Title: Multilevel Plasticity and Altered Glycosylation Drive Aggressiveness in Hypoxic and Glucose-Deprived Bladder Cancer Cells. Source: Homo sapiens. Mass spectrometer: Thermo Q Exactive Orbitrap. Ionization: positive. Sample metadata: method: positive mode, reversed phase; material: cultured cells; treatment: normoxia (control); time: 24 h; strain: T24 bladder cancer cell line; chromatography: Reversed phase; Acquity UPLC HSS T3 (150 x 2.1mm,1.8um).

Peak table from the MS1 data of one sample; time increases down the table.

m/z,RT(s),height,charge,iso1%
838.5833,721,6.0e4,-,-
720.5511,721,5.8e4,-,-
543.5150,721,5.0e4,-,-
751.5151,722,8.2e4,-,-
186.2216,722,6.0e4,-,-
148.1120,722,5.3e4,-,-
800.5175,724,6.4e4,-,-
465.4102,724,4.9e4,-,-
507.4422,724,4.6e4,-,-
512.4767,724,4.2e4,-,-
587.4846,725,5.5e4,-,-
154.1227,725,5.1e4,-,-
565.4993,725,5.0e4,-,-
686.4371,726,1.4e5,-,-
628.1931,726,1.1e5,-,-
136.0085,726,8.8e4,-,-
136.0409,726,7.9e4,-,-
174.0912,726,6.8e4,-,-
455.4253,726,4.7e4,-,-
518.4711,726,4.4e4,-,-
85.0766,728,6.3e4,-,-
582.4744,729,4.9e4,-,-
170.1732,730,5.6e4,-,-
560.4513,730,5.4e4,-,-
338.3414,730,5.0e4,-,-
585.5042,730,4.9e4,-,-
763.5915,730,4.8e4,-,-
744.5867,730,4.4e4,-,-
174.1356,730,4.2e4,-,-
150.0860,730,3.9e4,-,-
502.4104,733,2.5e5,-,-
240.1803,733,7.5e4,-,-
574.5390,734,5.3e4,-,-
470.3784,734,4.9e4,-,-
908.2347,737,8.7e4,-,-
86.0970,737,4.6e4,-,-
123.0807,737,4.6e4,-,-
239.1487,738,2.4e5,-,-
607.4881,738,7.6e4,-,-
523.3966,738,5.6e4,-,-
443.4439,738,4.6e4,-,-
256.1753,740,6.2e4,-,-
164.1070,740,5.3e4,-,-
526.4152,740,4.3e4,-,-
85.0848,741,5.6e4,-,-
565.4990,741,5.3e4,-,-
90.0748,741,5.0e4,-,-
1023.8919,743,5.7e4,-,-
524.4530,744,6.7e4,-,-
543.5150,744,5.1e4,-,-
546.5229,744,5.0e4,-,-
455.4253,744,4.9e4,-,-
176.1350,744,4.8e4,-,-
528.4989,744,4.8e4,-,-
502.4690,744,4.7e4,-,-
465.4659,744,4.4e4,-,-
746.5670,745,2.1e5,-,-
593.1566,745,7.8e4,-,-
557.5141,745,5.8e4,-,-
412.3935,745,5.3e4,-,-
421.3656,745,5.0e4,-,-
195.0652,745,4.7e4,-,-
111.1171,745,4.5e4,-,-
136.0116,747,1.4e5,-,-
431.3512,747,1.1e5,-,-
506.5015,747,8.8e4,-,-
143.1064,747,5.0e4,-,-
84.5090,747,4.9e4,-,-
136.0385,748,2.4e5,-,-
350.3415,748,1.0e5,-,-
543.4991,748,8.2e4,-,-
1035.8917,748,6.8e4,-,-
813.6163,748,5.8e4,-,-
161.1324,748,4.5e4,-,-
367.3356,749,2.9e5,-,-
600.4806,751,4.8e4,-,-
206.0997,752,4.9e4,-,-
338.3412,753,5.5e4,-,-
470.4476,753,5.4e4,-,-
509.4354,753,4.5e4,-,-
209.1536,753,4.3e4,-,-
174.0888,753,4.1e4,-,-
135.9804,755,3.2e5,-,-
174.1681,755,7.1e4,-,-
757.5539,755,5.0e4,-,-
479.4444,755,5.0e4,-,-
283.1749,755,4.7e4,-,-
291.2527,756,6.2e4,-,-
189.1102,756,5.1e4,-,-
512.4956,756,4.6e4,-,-
71.0862,757,3.5e5,-,-
261.1483,757,1.7e5,-,-
804.5467,757,1.2e5,-,-
510.5232,757,1.0e5,-,-
464.3731,757,8.1e4,-,-
134.0603,757,7.1e4,-,-
531.4415,757,5.1e4,-,-
81.0176,757,5.1e4,-,-
486.4090,757,4.6e4,-,-
571.4510,757,4.0e4,-,-
